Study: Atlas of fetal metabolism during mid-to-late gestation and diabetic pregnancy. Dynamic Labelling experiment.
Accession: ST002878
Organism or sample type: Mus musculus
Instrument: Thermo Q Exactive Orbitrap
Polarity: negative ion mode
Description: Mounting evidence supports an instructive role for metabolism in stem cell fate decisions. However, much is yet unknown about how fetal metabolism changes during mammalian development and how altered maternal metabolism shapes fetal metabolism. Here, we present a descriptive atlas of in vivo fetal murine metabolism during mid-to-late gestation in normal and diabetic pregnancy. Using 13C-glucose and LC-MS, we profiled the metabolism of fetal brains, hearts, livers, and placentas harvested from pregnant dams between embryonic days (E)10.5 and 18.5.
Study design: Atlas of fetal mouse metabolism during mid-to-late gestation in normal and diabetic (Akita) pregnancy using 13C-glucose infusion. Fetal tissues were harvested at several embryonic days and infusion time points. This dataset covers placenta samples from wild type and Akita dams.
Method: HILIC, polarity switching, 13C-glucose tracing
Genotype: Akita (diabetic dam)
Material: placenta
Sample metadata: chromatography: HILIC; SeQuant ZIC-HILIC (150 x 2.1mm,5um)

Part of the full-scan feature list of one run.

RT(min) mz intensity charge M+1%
22.84 100.000 1.1e5 - -
22.84 771.740 1.1e5 - -
22.84 191.056 1.1e5 - -
22.84 75.007 1.0e5 - -
22.84 877.704 1.0e5 - -
22.84 112.039 9.3e4 - -
22.84 93.008 9.2e4 - -
22.84 141.029 8.9e4 - -
22.84 844.718 8.6e4 - -
22.84 135.030 8.4e4 - -
22.84 162.029 7.7e4 - -
22.84 153.029 7.3e4 - -
22.84 453.848 6.9e4 - -
22.84 214.072 6.5e4 - -
22.84 94.028 6.4e4 - -
22.84 168.040 6.3e4 - -
22.84 970.678 5.3e4 - -
22.84 526.826 5.3e4 - -
22.84 401.368 5.0e4 - -
22.84 280.941 5.0e4 - -
22.84 84.008 4.9e4 - -
22.84 139.013 4.7e4 - -
22.84 194.056 4.7e4 - -
22.84 190.061 4.6e4 - -
22.84 79.029 4.6e4 - -
22.84 167.045 4.2e4 - -
22.84 368.382 4.2e4 - -
22.84 136.014 4.1e4 - -
22.84 860.043 3.7e4 - -
22.84 143.045 3.7e4 - -
22.84 221.067 3.6e4 - -
22.84 215.056 3.4e4 - -
22.84 168.076 3.0e4 - -
22.84 412.884 3.0e4 - -
22.84 84.019 2.9e4 - -
22.84 166.024 2.8e4 - -
22.84 206.056 2.3e4 - -
22.84 169.060 2.2e4 - -
22.84 204.051 2.0e4 - -
22.90 110.035 2.1e5 - -
22.90 118.040 2.1e5 - -
22.90 119.024 2.1e5 - -
22.90 175.061 1.9e5 - -
22.90 266.928 1.8e5 - -
22.90 124.050 1.8e5 - -
22.90 96.008 1.8e5 - -
22.90 164.045 1.8e5 - -
22.90 152.045 1.8e5 - -
22.90 121.050 1.8e5 - -
22.90 97.039 1.7e5 - -
22.90 146.034 1.6e5 - -
22.90 138.029 1.6e5 - -
22.90 133.050 1.5e5 - -
22.90 160.050 1.5e5 - -
22.90 114.018 1.5e5 - -
22.90 162.066 1.5e5 - -
22.90 149.045 1.5e5 - -
22.90 187.061 1.4e5 - -
22.90 173.045 1.4e5 - -
22.90 791.736 1.4e5 - -
22.90 272.921 1.4e5 - -
22.90 139.050 1.4e5 - -
22.90 133.039 1.4e5 - -
22.90 240.949 1.4e5 - -
22.90 253.926 1.3e5 - -
22.90 161.045 1.3e5 - -
22.90 81.044 1.2e5 - -
22.90 306.921 1.2e5 - -
22.90 178.061 1.2e5 - -
22.90 140.045 1.1e5 - -
22.90 120.019 1.1e5 - -
22.90 116.024 1.1e5 - -
22.90 177.946 1.0e5 - -
22.90 138.066 1.0e5 - -
22.90 135.019 9.6e4 - -
22.90 149.034 9.3e4 - -
22.90 176.045 8.8e4 - -
22.90 177.077 8.6e4 - -
22.90 135.055 8.6e4 - -
22.90 111.055 8.5e4 - -
22.90 151.050 8.5e4 - -
22.90 126.029 8.4e4 - -
22.90 179.056 8.2e4 - -
22.90 203.056 7.7e4 - -
22.90 372.892 7.7e4 - -
22.90 205.072 7.6e4 - -
22.90 144.055 7.5e4 - -
22.90 216.088 7.3e4 - -
22.90 190.954 7.3e4 - -
22.90 155.045 6.7e4 - -
22.90 76.987 6.4e4 - -
22.90 204.969 6.3e4 - -
22.90 177.040 6.1e4 - -
22.90 158.034 6.1e4 - -
22.90 174.066 6.0e4 - -
22.90 132.019 5.9e4 - -
22.90 115.050 5.9e4 - -
22.90 147.030 5.4e4 - -
22.90 90.008 5.0e4 - -
22.90 270.941 4.9e4 - -
22.90 122.023 4.9e4 - -
22.90 182.056 4.9e4 - -
22.90 199.061 4.7e4 - -
22.90 116.034 4.5e4 - -
22.90 172.050 4.5e4 - -
22.90 172.061 4.4e4 - -
22.90 159.030 4.4e4 - -
22.90 151.061 4.4e4 - -
22.90 908.701 4.4e4 - -
22.90 217.072 4.3e4 - -
22.90 117.019 4.1e4 - -
22.90 87.055 3.9e4 - -
22.90 362.890 3.8e4 - -
22.90 218.067 3.8e4 - -
22.90 96.055 3.7e4 - -
22.90 248.078 3.4e4 - -
22.90 314.899 3.2e4 - -
22.90 230.067 2.9e4 - -
22.90 174.030 2.8e4 - -
22.90 76.003 2.3e4 - -
22.90 155.081 1.9e4 - -
22.95 131.035 2.0e5 - -
22.95 157.051 1.5e5 - -
22.95 171.066 1.4e5 - -
22.95 211.952 1.4e5 - -
22.95 159.066 1.3e5 - -
22.95 246.941 1.2e5 - -
22.95 147.066 1.1e5 - -
22.95 202.072 1.1e5 - -
22.95 293.919 9.7e4 - -
22.95 201.077 8.9e4 - -
22.95 82.040 8.8e4 - -
22.95 256.926 8.7e4 - -
22.95 108.055 8.4e4 - -
22.95 359.890 7.7e4 - -
22.95 187.954 7.5e4 - -
22.95 297.242 7.0e4 - -
22.95 146.071 6.7e4 - -
22.95 227.947 6.6e4 - -
22.95 186.077 6.5e4 - -
22.95 190.072 6.0e4 - -
22.95 135.066 4.6e4 - -
22.95 118.003 4.5e4 - -
22.95 277.183 4.5e4 - -
22.95 340.908 4.2e4 - -
22.95 438.863 3.8e4 - -
22.95 183.066 3.7e4 - -
22.95 296.918 3.5e4 - -
22.95 346.913 3.4e4 - -
22.95 178.933 3.4e4 - -
22.95 332.900 3.3e4 - -
22.95 310.934 3.2e4 - -
22.95 161.082 3.1e4 - -
22.95 124.001 2.8e4 - -
23.02 148.951 2.0e5 - -
23.02 77.968 2.0e5 - -
23.02 176.940 1.9e5 - -
23.02 377.981 1.8e5 - -
23.02 292.191 1.8e5 - -
23.02 269.248 1.7e5 - -
23.02 78.965 1.4e5 - -
23.02 221.153 1.4e5 - -
23.02 434.854 1.3e5 - -
23.02 232.923 1.1e5 - -
23.02 173.956 1.0e5 - -
23.02 316.892 1.0e5 - -
23.02 232.936 1.0e5 - -
23.02 290.028 9.9e4 - -
23.02 155.945 7.9e4 - -
23.02 216.933 7.8e4 - -
23.02 272.018 7.6e4 - -
23.02 540.817 7.5e4 - -
23.02 260.128 6.9e4 - -
23.02 384.874 6.9e4 - -
23.02 381.202 6.9e4 - -
23.02 299.258 6.8e4 - -
23.02 174.953 6.6e4 - -
23.02 98.950 6.1e4 - -
23.02 300.915 6.0e4 - -
23.02 580.810 4.5e4 - -
23.02 351.191 4.2e4 - -
23.02 523.937 4.0e4 - -
23.02 351.889 3.9e4 - -
23.07 170.117 1.9e5 - -
23.07 220.146 1.8e5 - -
23.07 114.935 1.6e5 - -
23.07 226.180 1.6e5 - -
23.07 109.941 1.3e5 - -
23.07 417.974 1.2e5 - -
23.07 133.064 9.8e4 - -
23.07 116.933 7.5e4 - -
23.07 207.138 6.5e4 - -
23.07 186.112 6.5e4 - -
23.07 483.945 6.3e4 - -
23.07 94.976 6.2e4 - -
23.07 96.968 6.1e4 - -
23.07 111.936 5.5e4 - -
23.07 122.962 2.9e4 - -
23.07 78.958 2.6e4 - -
23.12 235.180 1.8e5 - -
23.12 331.266 1.3e5 - -
23.12 306.971 2.2e4 - -
23.23 163.111 8.0e4 - -
23.23 897.701 3.4e4 - -
23.23 183.080 2.8e4 - -
23.23 772.242 1.5e4 - -
23.23 719.259 1.4e4 - -
23.23 183.138 1.3e4 - -
23.29 877.704 3.4e4 - -
23.29 666.777 1.4e4 - -
23.29 181.086 1.1e4 - -
23.29 231.005 1.1e4 - -
23.29 111.007 1.0e4 - -
23.35 138.055 1.3e4 - -
23.41 120.995 2.4e4 - -
23.41 860.044 1.3e4 - -
23.41 156.102 1.1e4 - -
23.47 950.683 1.6e4 - -
23.47 743.254 1.2e4 - -
23.52 580.310 1.3e4 - -
23.52 230.985 1.2e4 - -
23.52 141.936 1.2e4 - -
23.58 802.736 1.6e4 - -
23.58 166.017 1.0e4 - -
23.64 111.055 1.5e4 - -
23.64 408.883 1.0e4 - -
23.76 152.037 1.8e4 - -
23.81 180.032 3.1e4 - -
23.81 113.023 1.3e4 - -
23.81 224.092 1.1e4 - -
23.87 403.028 1.7e4 - -
23.87 116.919 1.2e4 - -
23.93 223.108 1.2e4 - -
23.98 405.029 1.8e4 - -
23.98 153.091 1.2e4 - -
23.98 248.972 1.1e4 - -
23.98 351.191 1.1e4 - -
23.98 108.044 1.0e4 - -
24.04 560.812 1.3e4 - -
24.04 330.170 1.1e4 - -
24.04 223.133 1.0e4 - -
24.04 840.698 9.0e3 - -
24.10 341.178 1.1e4 - -
24.10 193.049 9.0e3 - -
24.16 207.138 1.2e4 - -
24.16 562.797 8.5e3 - -
24.21 185.044 1.2e4 - -
24.21 155.034 1.0e4 - -
24.27 327.162 1.0e4 - -
24.33 236.124 1.1e4 - -
24.38 145.051 5.7e4 - -
24.38 186.077 2.7e4 - -
24.38 134.071 2.4e4 - -
24.38 93.008 2.3e4 - -
24.38 198.077 2.1e4 - -
24.38 183.066 1.8e4 - -
24.38 96.055 1.7e4 - -
24.38 161.045 1.6e4 - -
24.38 216.088 1.4e4 - -
24.38 161.082 1.4e4 - -
24.38 155.089 1.3e4 - -
24.38 184.061 1.3e4 - -
24.38 212.092 1.2e4 - -
24.38 197.081 1.1e4 - -
24.38 136.039 1.1e4 - -
24.38 164.045 1.0e4 - -
24.38 174.077 9.3e3 - -
24.44 94.982 1.3e4 - -
24.44 210.112 1.0e4 - -
24.44 71.012 9.8e3 - -
24.44 287.928 9.5e3 - -
24.44 548.827 8.3e3 - -
24.50 108.020 1.3e4 - -
24.50 198.953 1.1e4 - -
24.50 122.031 1.1e4 - -
24.50 298.155 1.1e4 - -
24.50 183.138 9.0e3 - -
24.55 172.061 1.5e4 - -
24.55 327.179 1.0e4 - -
24.61 282.251 1.3e4 - -
24.61 340.202 1.3e4 - -
24.61 408.883 1.2e4 - -
24.61 281.150 8.7e3 - -
24.67 351.889 1.4e4 - -
24.67 142.922 1.1e4 - -
24.67 139.075 9.1e3 - -
24.73 94.982 1.1e4 - -
24.78 668.762 1.1e4 - -
24.78 484.848 1.1e4 - -
24.84 404.870 1.1e4 - -
24.84 763.251 1.1e4 - -
24.84 305.919 1.0e4 - -
24.84 628.768 9.9e3 - -
24.84 334.874 9.8e3 - -
24.84 124.039 9.0e3 - -
24.84 163.039 9.0e3 - -
24.84 223.133 8.4e3 - -
24.90 162.952 2.1e4 - -
24.90 562.797 1.1e4 - -
24.95 166.060 1.6e4 - -
24.95 193.049 1.1e4 - -
24.95 266.150 9.6e3 - -
24.95 400.894 8.9e3 - -
25.01 341.178 1.0e4 - -
25.01 183.024 7.6e3 - -
25.07 122.961 1.8e4 - -
25.07 96.055 1.2e4 - -
25.07 287.927 1.2e4 - -
25.07 720.763 9.9e3 - -
25.12 102.988 1.1e4 - -
25.12 210.112 1.1e4 - -
25.18 162.966 1.7e4 - -
25.18 122.971 1.6e4 - -
25.18 136.039 8.8e3 - -
25.18 123.044 8.6e3 - -
25.24 145.050 2.7e4 - -
25.24 116.024 1.2e4 - -
25.24 160.050 1.1e4 - -
25.24 285.270 9.7e3 - -
25.24 257.238 9.6e3 - -
25.24 468.853 8.7e3 - -
25.30 177.077 1.5e4 - -
25.30 719.260 1.2e4 - -
25.30 93.008 1.2e4 - -
25.30 241.144 7.8e3 - -
25.35 166.060 1.8e4 - -
25.35 932.691 1.0e4 - -
25.35 155.034 9.2e3 - -
25.35 116.034 8.2e3 - -
25.41 314.917 1.0e4 - -
25.41 168.081 9.8e3 - -
25.41 218.090 7.7e3 - -
25.47 710.269 1.5e4 - -
25.47 183.138 1.1e4 - -
25.47 236.124 9.8e3 - -
25.47 139.050 8.3e3 - -
25.53 122.971 1.4e4 - -
25.53 330.170 1.2e4 - -
25.53 221.117 1.1e4 - -
25.53 633.792 1.0e4 - -
25.53 102.988 9.9e3 - -
25.53 119.024 9.9e3 - -
25.53 334.916 8.8e3 - -
25.53 151.075 8.4e3 - -
25.58 122.961 1.8e4 - -
25.58 796.236 1.2e4 - -
25.58 860.043 1.0e4 - -
25.58 693.759 8.4e3 - -
25.64 108.020 1.3e4 - -
25.64 185.044 1.0e4 - -
25.64 183.024 9.4e3 - -
25.70 743.254 1.4e4 - -
25.75 162.966 1.7e4 - -
25.75 580.310 1.6e4 - -
25.75 197.081 8.5e3 - -
25.75 587.795 8.4e3 - -
25.75 200.092 8.3e3 - -
25.81 614.799 1.1e4 - -
25.81 739.256 1.0e4 - -
25.81 156.102 9.9e3 - -
25.87 772.242 1.2e4 2 82
25.87 135.055 1.1e4 - -
25.87 179.055 1.0e4 - -
25.87 400.894 9.3e3 - -
25.93 166.060 2.0e4 - -
25.93 450.862 1.2e4 - -
25.93 172.061 1.1e4 - -
25.93 746.742 9.3e3 - -
25.98 235.133 8.0e3 - -
26.04 163.993 1.0e4 - -
26.10 108.020 9.7e3 - -
26.10 139.075 9.3e3 - -
26.15 673.763 1.2e4 - -
26.15 838.052 1.1e4 - -
26.15 136.039 8.7e3 - -
26.15 734.734 7.9e3 - -
26.21 690.272 1.2e4 - -
26.21 125.899 9.5e3 - -
26.21 201.112 9.3e3 - -
26.27 187.133 9.4e3 - -
26.27 123.044 9.3e3 - -
26.27 763.251 8.8e3 - -
26.33 234.157 9.1e3 - -
26.33 140.971 8.8e3 - -
26.33 87.055 7.4e3 - -
26.38 686.274 1.5e4 - -
26.38 983.668 1.1e4 - -
26.38 269.927 8.8e3 - -
26.44 166.060 1.9e4 - -
26.44 138.055 9.5e3 - -
26.44 194.081 8.4e3 - -
26.50 508.834 8.8e3 - -
26.61 633.792 1.1e4 - -
26.61 792.237 1.0e4 - -
26.61 119.024 9.9e3 - -
26.61 210.112 9.7e3 - -
26.67 162.966 1.3e4 - -
26.67 122.971 1.1e4 - -
26.67 179.055 8.0e3 - -
26.72 108.020 1.1e4 - -
